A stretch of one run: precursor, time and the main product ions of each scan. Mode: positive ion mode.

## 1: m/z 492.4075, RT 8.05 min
450.3155=4,
209.0823=19,
161.1329=4,
159.1174=4,
149.1338=4,
147.1175=6,
145.1017=7,
135.1172=9,
133.1017=8,
131.0857=4,
123.1178=6,
121.1016=15,
119.0864=19,
109.1018=34,
109.0659=4,
107.0865=25,
105.0708=14,
95.0863=52,
93.0707=37,
91.0550=7,
89.0604=6,
83.0863=14,
81.0707=100,
79.0552=15,
69.0708=47,
67.0553=41,
57.0709=15,
55.0551=8

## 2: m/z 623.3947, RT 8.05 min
623.3919=39,
473.2892=2,
455.2784=23,
389.2305=4,
330.1779=9,
329.1736=100,
318.2122=2,
317.2099=50,
197.0818=2,
191.1050=4,
179.0687=27,
161.0576=10,
121.1017=2,
95.0863=4,
85.1021=4,
81.0707=5,
79.0551=2,
69.0708=2,
67.0551=4,
63.9488=16

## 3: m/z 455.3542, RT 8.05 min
438.3478=18,
437.3434=100,
423.2873=5,
419.3338=7,
231.1387=28,
217.1237=9,
205.1959=5,
191.1800=5,
187.1125=5,
149.1330=9,
147.1179=7,
137.1329=13,
137.0967=71,
135.1174=8,
133.1017=6,
123.1172=8,
121.1020=10,
119.0860=5,
109.1019=20,
107.0864=11,
97.1019=5,
95.0863=28,
93.0705=5,
83.0863=5,
81.0708=12,
69.0708=7,
67.0550=6,
57.0707=5

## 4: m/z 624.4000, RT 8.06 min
624.3953=18,
456.2806=7,
455.2768=15,
330.1760=31,
329.1729=100,
318.2132=12,
317.2091=44,
191.1049=5,
180.0717=4,
179.0681=33,
161.0575=11,
95.0860=5

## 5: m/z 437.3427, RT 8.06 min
437.3425=76,
419.3316=7,
231.1384=34,
217.1228=9,
213.1277=7,
205.1952=5,
199.1119=6,
187.1119=6,
163.1485=6,
149.1327=13,
149.0964=5,
147.1173=5,
138.0995=5,
137.1325=15,
137.0964=100,
135.1172=11,
133.1015=5,
123.1171=11,
121.1015=11,
119.0860=7,
109.1017=28,
107.0860=12,
95.0861=38,
93.0706=6,
83.0862=5,
83.0500=4,
81.0706=14,
69.0706=6

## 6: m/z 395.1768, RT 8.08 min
395.1750=3,
336.3272=6,
312.1215=4,
311.1184=55,
294.0918=2,
182.1547=15,
121.1013=2,
109.1018=2,
99.1006=2,
98.0972=100,
96.0816=2,
95.0862=2,
81.0707=3,
69.0708=3,
57.0708=3

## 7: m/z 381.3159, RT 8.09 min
381.3151=46,
215.1793=27,
203.1791=31,
201.1640=48,
199.1483=28,
189.1639=37,
187.1484=31,
175.1479=61,
173.1326=37,
163.1481=23,
161.1324=100,
159.1167=65,
149.1325=43,
147.1169=74,
145.1011=48,
135.1169=48,
133.1011=56,
131.0856=23,
123.1171=23,
121.1012=61,
119.0857=55,
109.1015=93,
107.0858=69,
105.0703=50,
95.0860=81,
93.0704=45,
81.0704=84,
69.0705=33

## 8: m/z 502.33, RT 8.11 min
413.2688=3,
331.1903=3,
278.1469=3,
277.1434=8,
259.1330=2,
237.1127=2,
236.1004=2,
235.0965=9,
233.0810=4,
223.0963=4,
210.0842=19,
209.0809=100,
197.0811=4,
192.0735=3,
191.0702=15,
179.0704=3,
168.0739=2,
167.0703=12,
135.1169=3,
121.1014=3,
109.1015=4,
107.0858=3,
95.0859=4,
93.0703=3,
81.0704=7,
79.0547=2,
67.0549=3

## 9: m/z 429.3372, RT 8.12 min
411.3261=28,
311.2949=33,
231.2106=28,
201.1638=26,
191.1797=67,
189.1640=27,
187.1483=27,
175.1483=27,
173.1326=26,
165.0911=86,
161.1324=37,
153.1272=37,
149.1325=38,
147.1169=44,
137.1326=32,
135.1170=69,
133.1014=39,
123.1170=36,
121.1014=76,
119.0856=30,
111.0806=25,
109.1015=70,
107.0860=48,
95.0860=100,
93.0703=33,
81.0705=57,
69.0705=33,
57.0707=25

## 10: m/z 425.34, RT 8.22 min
203.1794=17,
201.1640=17,
191.1794=48,
189.1635=32,
187.1481=19,
175.1483=24,
173.1330=17,
163.1478=21,
161.1325=32,
159.1169=24,
149.1327=53,
147.1168=40,
145.1014=19,
137.1328=36,
135.1169=57,
133.1013=38,
123.1169=39,
121.1014=71,
119.0857=31,
109.1015=82,
107.0858=59,
105.0701=21,
95.0860=100,
93.0703=24,
83.0862=25,
81.0704=62,
69.0705=35,
63.9814=20

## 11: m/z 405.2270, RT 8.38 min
187.1484=12,
185.1330=9,
171.0652=9,
151.1121=12,
133.1012=24,
123.1172=13,
121.1015=8,
121.0650=61,
117.0548=82,
109.1016=13,
109.0652=14,
107.0859=14,
105.0704=19,
103.0545=11,
95.0858=17,
95.0496=86,
93.0703=100,
91.0547=44,
83.0861=10,
83.0497=29,
81.0704=45,
81.0341=82,
79.0549=40,
69.0706=70,
67.0549=33,
57.0342=36,
55.0187=20,
53.0395=19

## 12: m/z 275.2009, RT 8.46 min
275.2007=95,
257.1900=18,
239.1797=16,
163.1119=23,
161.1326=17,
159.1170=20,
149.0964=39,
147.1169=54,
145.1009=39,
135.1168=15,
133.1013=100,
131.0854=29,
121.1016=25,
119.0857=78,
117.0703=17,
109.1015=19,
107.0858=44,
105.0702=69,
97.0652=16,
95.0859=32,
93.0705=42,
91.0546=36,
83.0860=21,
81.0704=38,
79.0549=23,
69.0706=26,
67.0550=23,
55.0550=20

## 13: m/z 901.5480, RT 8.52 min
605.2394=8,
574.2144=7,
573.2127=35,
563.2286=3,
555.2014=6,
546.2215=16,
545.2180=100,
530.2244=3,
529.2233=18,
528.2120=3,
527.2081=17,
518.2277=3,
517.2228=8,
514.1998=3,
502.2312=3,
501.2306=15,
500.2220=4,
499.2133=22,
486.2053=5,
109.1013=3,
97.1014=3,
95.0857=3,
93.0703=3,
83.0859=3,
81.0703=5,
69.0704=5,
67.0547=3,
64.0086=8

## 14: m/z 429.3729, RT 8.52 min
311.2935=13,
219.1383=7,
205.1226=12,
201.1273=3,
191.1061=15,
177.0909=14,
175.1120=6,
166.0940=6,
165.0908=100,
164.0831=6,
163.1115=16,
159.1166=5,
149.0956=13,
137.1327=2,
123.1170=3,
121.1014=5,
119.0855=3,
109.1015=6,
107.0858=4,
97.1016=5,
95.0859=12,
85.1016=7,
83.0858=8,
81.0703=10,
71.0861=16,
69.0704=8,
57.0706=19,
55.0548=5

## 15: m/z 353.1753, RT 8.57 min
311.1646=18,
293.1534=51,
278.1301=21,
275.1430=100,
265.1584=49,
265.1221=18,
260.1195=39,
251.1437=21,
251.1066=22,
250.1353=32,
249.1274=17,
247.1481=37,
245.0963=18,
235.1122=24,
233.1323=17,
232.1243=29,
223.1468=19,
223.1118=46,
222.1397=16,
209.1322=15,
209.0963=22,
207.1171=21,
195.1170=43,
170.1091=17,
169.1013=22,
145.1010=19,
137.0598=27,
83.0133=25

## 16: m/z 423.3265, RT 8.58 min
205.1224=13,
203.1792=4,
203.1067=8,
191.1066=4,
179.1064=4,
166.0942=4,
165.0911=100,
164.0832=9,
161.1325=4,
149.1325=7,
149.0963=4,
147.1169=5,
137.1326=5,
135.1169=8,
133.1013=4,
123.1170=6,
121.1013=12,
119.0857=5,
109.1015=15,
107.0859=9,
105.0703=4,
95.0860=21,
93.0704=8,
83.0860=4,
81.0704=40,
69.0705=12,
67.0549=5,
55.0549=3

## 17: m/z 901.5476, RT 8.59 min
623.2488=3,
605.2385=8,
574.2146=7,
573.2136=31,
555.2028=6,
546.2221=20,
545.2185=100,
530.2252=3,
529.2236=19,
528.2117=3,
527.2086=17,
518.2282=3,
517.2266=6,
514.1976=3,
502.2315=3,
501.2298=14,
500.2117=4,
499.2126=21,
486.2029=4,
473.1948=3,
471.2168=3,
121.1013=3,
107.0859=3,
95.0857=5,
93.0701=3,
81.0704=7,
71.0860=3,
69.0705=4

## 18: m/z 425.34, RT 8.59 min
220.1455=3,
206.1258=4,
205.1224=12,
204.1104=5,
203.1066=16,
191.1069=4,
177.0912=3,
166.0943=27,
165.0910=100,
164.0832=29,
149.1324=4,
147.1168=3,
137.1325=5,
136.0886=3,
135.1169=6,
123.1169=6,
121.1013=10,
119.0857=3,
109.1015=11,
107.0858=7,
105.0703=3,
96.0892=3,
95.0859=16,
93.0703=6,
82.0737=4,
81.0704=28,
69.0705=11,
67.0548=4

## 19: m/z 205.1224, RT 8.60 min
205.1222=100,
190.0986=29,
187.1117=17,
178.1303=1,
177.1273=13,
175.1104=1,
172.0886=4,
163.1116=5,
163.0975=3,
163.0754=1,
161.0957=6,
159.1167=10,
149.1324=5,
149.0959=21,
135.1166=4,
135.0804=9,
131.0851=1,
125.0594=2,
123.1170=3,
122.0714=1,
121.1012=4,
119.0856=1,
109.1013=4,
107.0857=5,
95.0858=4,
93.0702=2,
81.0702=2,
69.0340=1

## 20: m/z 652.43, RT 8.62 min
652.4263=20,
484.3106=8,
483.3107=16,
417.2642=3,
349.3803=2,
346.2427=24,
345.2401=77,
342.8583=2,
332.2345=2,
330.1745=18,
329.1722=100,
329.1320=3,
317.2069=5,
179.0680=24,
163.0730=2,
161.0574=9,
121.1011=3,
95.0858=4,
95.0493=3,
85.1016=3,
81.0701=4,
67.0548=3,
64.0626=30

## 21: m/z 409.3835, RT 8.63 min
217.1951=20,
205.1944=16,
203.1790=22,
191.1793=45,
189.1638=20,
187.1486=11,
175.1480=15,
163.1482=33,
161.1327=27,
149.1326=57,
147.1165=25,
137.1326=35,
135.1168=55,
133.1011=21,
123.1170=55,
121.1013=73,
119.0855=17,
109.1014=88,
107.0858=50,
97.1015=12,
95.0859=100,
93.0703=22,
89.0601=14,
83.0861=17,
81.0704=48,
69.0705=27,
67.0548=13,
57.0706=11

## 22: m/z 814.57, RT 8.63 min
537.2737=4,
536.2726=48,
535.2691=100,
534.2620=24,
508.2798=4,
507.2768=9,
462.2370=6,
461.2331=8,
448.2176=2,
447.2163=5,
435.2524=3

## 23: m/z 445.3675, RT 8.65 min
417.3722=12,
207.1373=10,
203.1062=33,
189.1272=13,
189.0909=12,
179.1066=12,
177.0906=15,
165.0906=56,
151.0755=38,
139.0750=46,
137.0596=100,
135.0800=10,
123.0803=11,
119.0854=12,
111.1170=17,
109.1012=37,
109.0651=13,
107.0858=13,
97.1014=28,
95.0858=35,
93.0704=12,
85.1016=13,
83.0859=37,
81.0702=39,
71.0861=57,
69.0704=75,
57.0705=71,
55.0548=27

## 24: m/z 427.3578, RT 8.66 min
427.3561=23,
245.2259=14,
231.2106=38,
203.1794=13,
177.1641=15,
175.1483=14,
165.0911=34,
163.1481=14,
161.1324=25,
149.1323=19,
147.1171=17,
137.1324=100,
135.1169=39,
133.1011=15,
123.1169=24,
121.1013=62,
119.0858=14,
109.1014=56,
107.0857=32,
97.1013=14,
95.0859=67,
93.0702=16,
83.0860=20,
81.0703=36,
69.0704=29,
63.9780=31,
63.9743=21,
57.0705=15

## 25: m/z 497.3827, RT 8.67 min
497.3817=100,
438.3638=4,
437.3596=30,
379.3169=6,
295.8412=1,
159.1156=1,
146.1600=1,
133.0860=3,
109.1010=1,
107.0859=1,
95.0861=1,
89.0601=10,
81.0704=1,
71.0861=1,
69.0704=1,
57.0704=1

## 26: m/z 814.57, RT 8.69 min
537.2773=4,
536.2733=47,
535.2699=100,
534.2628=25,
508.2794=4,
507.2775=9,
462.2379=6,
461.2331=8,
448.2202=3,
447.2157=5,
435.2532=3

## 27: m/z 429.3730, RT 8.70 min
429.3736=45,
411.3627=30,
311.2953=23,
205.1225=12,
191.1068=15,
177.0911=12,
175.1119=31,
165.0911=100,
163.1118=25,
159.1169=23,
157.1012=14,
149.0961=19,
147.1170=16,
135.1169=19,
133.1013=15,
123.1171=16,
121.1015=16,
109.1015=29,
107.0859=15,
97.1016=19,
95.0859=50,
93.0704=14,
85.1017=27,
83.0861=17,
81.0704=59,
71.0862=35,
69.0705=30,
57.0706=37

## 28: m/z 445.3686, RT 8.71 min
203.1062=17,
165.0913=51,
165.0543=25,
163.1476=14,
151.0752=24,
149.1326=19,
139.0755=100,
137.0594=16,
135.1169=21,
123.1171=17,
121.1017=25,
111.1170=25,
111.0807=19,
109.1017=38,
107.0858=35,
97.1017=47,
95.0859=65,
93.0703=23,
85.1016=17,
83.0860=64,
81.0705=56,
71.0862=48,
69.0706=93,
67.0549=17,
63.8866=14,
63.8829=50,
57.0707=60,
55.0549=31

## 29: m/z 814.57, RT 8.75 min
537.2758=5,
536.2739=45,
535.2704=100,
534.2634=25,
508.2782=5,
507.2777=8,
462.2379=6,
461.2340=8,
448.2223=3,
447.2198=5,
435.2554=2,
95.0862=2,
81.0706=2

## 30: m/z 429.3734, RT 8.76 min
429.3710=3,
311.2941=7,
219.1379=4,
205.1226=13,
191.1065=13,
189.1274=3,
177.0910=13,
175.1120=6,
173.1324=3,
166.0945=6,
165.0910=100,
164.0833=7,
163.1117=14,
149.0958=10,
133.1015=3,
121.1015=4,
109.1015=5,
107.0860=3,
97.1016=5,
95.0859=9,
93.0705=3,
85.1017=8,
83.0860=5,
81.0704=6,
71.0861=13,
69.0704=8,
57.0706=17

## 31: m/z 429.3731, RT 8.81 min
311.2938=4,
233.1531=3,
219.1379=4,
205.1221=13,
201.1275=4,
191.1066=14,
187.1118=3,
177.1274=3,
177.0910=12,
175.1120=5,
173.1327=3,
166.0939=5,
165.0910=100,
164.0828=8,
163.1117=14,
149.0961=10,
123.1168=3,
121.1014=3,
109.1014=6,
95.0857=7,
85.1016=8,
83.0860=4,
81.0704=7,
71.0861=15,
69.0706=5,
57.0706=17

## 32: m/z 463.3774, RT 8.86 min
445.3688=28,
417.3722=17,
403.3568=16,
203.1068=7,
193.0855=7,
179.0701=22,
177.0910=100,
167.0700=15,
165.0909=9,
165.0547=15,
151.0750=22,
139.0749=33,
137.0601=31,
133.1010=8,
121.1014=9,
111.1172=8,
109.1014=23,
107.0858=18,
97.1014=25,
95.0858=23,
93.0704=7,
85.1015=20,
83.0859=31,
81.0703=29,
71.0861=43,
69.0704=37,
57.0706=58,
55.0548=20

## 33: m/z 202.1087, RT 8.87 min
202.1087=15,
179.0922=6,
162.0879=4,
161.0821=100,
159.1166=5,
145.1012=4,
134.0715=5,
121.0633=3,
120.0557=14,
119.0604=3,
95.0605=3,
93.0451=6,
79.0296=4

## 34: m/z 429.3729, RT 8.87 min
311.2939=3,
233.1529=2,
219.1377=3,
205.1220=13,
201.1271=3,
191.1063=14,
177.0907=14,
175.1118=4,
166.0941=6,
165.0908=100,
164.0831=7,
163.1114=12,
159.1165=2,
149.0957=11,
139.0749=2,
137.0958=3,
109.1015=4,
97.1015=2,
95.0860=7,
93.0701=2,
85.1016=7,
83.0860=4,
81.0702=7,
71.0860=16,
69.0704=6,
57.0705=18,
55.0547=3

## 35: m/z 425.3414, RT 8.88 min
425.3411=100,
205.1951=16,
205.1223=8,
203.1431=7,
175.1484=12,
165.0909=20,
163.1485=13,
161.1324=10,
159.1172=8,
151.1482=7,
149.1324=26,
147.1169=13,
137.1326=23,
135.1169=23,
133.1012=14,
123.1171=20,
121.1015=24,
119.0857=9,
109.1014=38,
107.0858=22,
97.1014=7,
95.0859=48,
93.0702=14,
89.0600=12,
83.0861=14,
81.0704=30,
69.0705=21,
57.0705=9

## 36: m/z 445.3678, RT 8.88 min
203.1072=20,
177.0909=33,
165.0911=35,
165.0547=29,
163.1481=13,
151.0753=23,
149.1322=13,
139.0754=100,
137.0596=16,
135.1168=19,
123.1170=14,
121.1012=18,
111.1170=26,
111.0806=13,
109.1015=30,
107.0858=28,
97.1017=38,
97.0651=7,
95.0859=43,
93.0700=27,
85.1015=20,
83.0859=60,
81.0704=49,
71.0863=33,
69.0705=89,
67.0547=14,
57.0706=56,
55.0549=22

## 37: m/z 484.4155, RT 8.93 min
452.3884=17,
248.2016=14,
178.1589=22,
161.1326=17,
147.1167=17,
145.1012=15,
135.1163=27,
133.1012=20,
123.1170=13,
121.1015=26,
119.0855=17,
110.0968=82,
109.1014=35,
108.0808=23,
107.0858=54,
105.0700=23,
96.0811=15,
95.0859=76,
93.0703=53,
89.0601=23,
84.0811=18,
83.0857=14,
81.0704=100,
79.0547=14,
70.0656=18,
69.0706=74,
67.0548=25,
55.0548=15

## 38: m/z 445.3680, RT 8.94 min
217.1225=16,
203.1063=41,
177.0912=18,
165.0913=67,
165.0546=25,
163.1484=14,
151.0756=36,
149.1328=23,
149.0959=8,
139.0754=100,
137.0600=8,
135.1166=25,
123.1170=19,
121.1014=28,
111.1169=30,
109.1016=41,
107.0858=30,
97.1015=42,
95.0858=61,
93.0704=31,
85.1017=30,
83.0861=58,
81.0704=53,
71.0861=48,
69.0705=84,
67.0548=20,
57.0706=75,
55.0550=31

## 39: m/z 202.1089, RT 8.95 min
202.1092=12,
179.0924=5,
175.0978=3,
162.0877=5,
161.0821=100,
159.1169=4,
134.0712=4,
121.0634=3,
120.0558=16,
93.0452=5,
79.0297=5,
68.0499=3

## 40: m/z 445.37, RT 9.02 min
217.1202=9,
203.1066=53,
202.0994=8,
189.0916=7,
178.0991=29,
177.0914=25,
175.1121=7,
175.0755=8,
165.0911=100,
164.0826=17,
163.0750=7,
151.0757=23,
149.0954=8,
139.0756=10,
137.0601=17,
111.1173=16,
109.1013=20,
107.0857=8,
97.1017=28,
95.0860=28,
93.0703=9,
85.1018=17,
83.0860=48,
81.0704=28,
71.0862=33,
69.0705=47,
57.0706=58,
55.0549=19

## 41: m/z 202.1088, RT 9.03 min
202.1091=12,
179.0929=7,
175.0985=2,
162.0860=5,
161.0822=100,
159.1172=3,
145.1012=3,
134.0714=4,
121.0642=4,
120.0559=15,
119.0605=3,
95.0608=3,
93.0452=4,
79.0296=3

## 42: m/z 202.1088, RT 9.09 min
202.1086=10,
179.0923=5,
162.0872=5,
161.0821=100,
159.1168=3,
134.0715=4,
121.0633=3,
120.0558=13,
119.0605=3,
93.0451=4,
79.0296=5,
68.0501=2

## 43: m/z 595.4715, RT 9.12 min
311.2938=7,
187.1475=6,
173.1321=6,
161.1323=5,
159.1169=16,
149.1328=5,
147.1166=7,
145.1007=17,
135.1166=29,
133.1010=21,
131.0854=27,
123.1173=6,
121.1014=58,
119.0857=25,
117.0698=13,
109.1016=34,
107.0859=56,
105.0701=26,
95.0859=73,
93.0703=100,
91.0546=27,
89.0603=7,
83.0861=12,
81.0704=78,
79.0548=72,
69.0705=28,
67.0548=65,
55.0549=17

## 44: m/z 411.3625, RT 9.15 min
411.3618=100,
175.1117=5,
163.1483=9,
157.1013=13,
149.1326=6,
147.1173=3,
145.1015=3,
137.1323=2,
135.1169=9,
123.1168=3,
121.1014=8,
111.1171=2,
109.1015=9,
107.0857=7,
107.0495=11,
105.0702=2,
97.1015=7,
95.0860=17,
93.0704=7,
85.1017=7,
83.0858=9,
81.0704=66,
71.0862=10,
69.0704=9,
67.0547=6,
64.0017=13,
63.9980=8,
57.0705=9

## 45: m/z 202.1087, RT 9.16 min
202.1084=14,
179.0928=7,
175.0976=2,
162.0862=6,
161.0820=100,
159.1166=4,
134.0712=3,
121.0636=4,
120.0557=16,
119.0603=3,
95.0607=3,
93.0448=4,
79.0295=6

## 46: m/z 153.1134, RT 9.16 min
153.1132=100,
137.1073=2,
136.0869=59,
135.0914=5,
126.1022=5,
124.0870=2,
122.0712=7,
113.0952=3,
112.0873=79,
111.0920=28,
111.0802=13,
110.0715=17,
109.0764=13,
107.0855=2,
97.0764=9,
95.0607=36,
94.0653=3,
85.0765=13,
84.0809=2,
83.0608=5,
72.0813=2,
72.0450=2,
71.0610=9,
70.0657=12,
69.0453=3,
68.0499=11,
59.0611=9,
56.0501=3

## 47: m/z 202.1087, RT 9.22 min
202.1086=14,
179.0927=7,
175.0981=3,
162.0877=4,
161.0820=100,
159.1170=3,
145.1009=3,
134.0711=5,
131.0856=2,
121.0642=4,
120.0556=15,
119.0605=3,
95.0606=3,
93.0452=6,
79.0295=4,
65.9977=2

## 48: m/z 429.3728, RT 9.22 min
311.2940=3,
219.1377=6,
205.1224=13,
201.1271=3,
191.1065=12,
189.1275=3,
187.1121=4,
177.0911=12,
175.1114=5,
173.1324=2,
166.0944=6,
165.0910=100,
164.0834=8,
163.1118=15,
159.1168=2,
149.0961=10,
139.0752=3,
137.0961=2,
109.1016=6,
97.1014=2,
95.0859=6,
85.1016=8,
83.0860=4,
81.0706=5,
71.0862=14,
69.0705=4,
67.0548=2,
57.0706=18

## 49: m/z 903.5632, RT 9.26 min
625.2656=8,
607.2552=13,
606.2491=5,
581.2756=9,
579.2597=6,
566.2486=19,
565.2448=74,
548.2399=7,
547.2338=23,
539.2603=15,
538.2570=100,
537.2498=74,
523.2343=7,
522.2584=9,
521.2549=41,
520.2454=4,
504.2479=18,
503.2443=75,
501.2276=3,
494.2659=9,
493.2627=16,
492.2140=4,
491.2026=4,
477.2694=8,
466.2357=10,
465.2284=14,
451.2116=6,
69.0704=4

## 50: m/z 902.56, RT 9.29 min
625.2662=9,
607.2559=14,
606.2480=7,
581.2764=11,
579.2610=6,
566.2504=6,
565.2452=86,
548.2417=3,
547.2345=25,
538.2581=93,
537.2505=78,
536.2432=4,
523.2345=7,
521.2557=49,
520.2478=4,
504.2493=7,
503.2448=100,
501.2285=4,
494.2686=6,
493.2614=17,
492.2184=6,
491.2039=5,
477.2692=9,
476.2614=3,
466.2374=9,
465.2288=14,
451.2132=6,
69.0706=4

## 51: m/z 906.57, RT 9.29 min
609.2617=10,
608.2569=11,
583.2813=7,
582.2764=6,
568.2537=12,
567.2512=44,
566.2478=43,
565.2441=16,
549.2412=17,
548.2375=15,
541.2669=11,
540.2632=62,
539.2590=100,
538.2548=67,
537.2498=17,
524.2481=7,
523.2619=24,
522.2580=30,
521.2542=13,
506.2545=10,
505.2511=45,
504.2476=50,
503.2434=23,
495.2684=14,
494.2688=13,
467.2372=14,
466.2321=14,
452.2169=6

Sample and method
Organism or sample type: Euphorbiaceae
MS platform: Q-Exactive Plus
Preparation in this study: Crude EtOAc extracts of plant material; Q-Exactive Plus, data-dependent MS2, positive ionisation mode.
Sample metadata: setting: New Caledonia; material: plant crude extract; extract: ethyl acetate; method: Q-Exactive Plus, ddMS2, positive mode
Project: New Caledonian Euphorbiaceae part1
Keywords: euphorbiaceae, new-caledonia
